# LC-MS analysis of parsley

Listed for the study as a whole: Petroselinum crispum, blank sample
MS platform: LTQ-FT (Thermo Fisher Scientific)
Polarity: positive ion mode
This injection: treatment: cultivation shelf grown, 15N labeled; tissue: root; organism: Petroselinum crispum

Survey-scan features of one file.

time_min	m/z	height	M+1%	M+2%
14.51	207.0989	2.5e4	-	-
14.51	707.2201	1.6e4	-	-
14.58	521.1992	2.7e4	-	-
14.58	541.3294	2.3e4	-	-
14.58	675.7509	1.7e4	-	-
14.64	702.2636	7.0e4	-	-
14.64	915.2219	5.3e4	-	-
14.64	151.0552	3.7e4	-	-
14.64	931.1858	3.4e4	-	-
14.64	1122.3680	1.8e4	-	-
14.64	543.1284	1.8e4	-	-
14.64	343.1237	1.3e4	-	-
14.72	589.0684	1.4e5	25	-
14.72	573.1052	1.4e5	19	-
14.72	343.0819	1.1e5	-	-
14.72	751.1339	8.2e4	-	-
14.72	554.1756	2.4e4	-	-
14.72	522.1972	2.1e4	-	-
14.72	581.2068	1.8e4	-	-
14.72	847.0569	1.5e4	-	-
14.72	371.1545	1.2e4	-	-
14.80	517.7184	3.0e4	-	-
14.80	232.9880	2.1e4	-	-
14.80	1124.1153	1.7e4	-	-
14.80	363.1514	1.1e4	-	-
14.87	615.0371	3.9e4	-	-
14.87	404.0344	2.6e4	-	-
14.87	231.9935	2.1e4	-	-
14.87	673.2206	2.0e4	-	-
14.87	747.0874	1.8e4	-	-
14.93	599.0575	1.0e5	35	-
14.93	385.0604	6.4e4	-	-
14.93	786.1369	4.3e4	-	-
14.93	500.0481	3.4e4	-	-
14.93	311.1094	2.7e4	-	-
14.93	355.0862	2.3e4	-	-
14.93	769.1117	1.7e4	-	-
14.93	401.1277	1.6e4	-	-
15.00	403.0842	1.3e5	15	-
15.00	402.0871	1.1e5	-	-
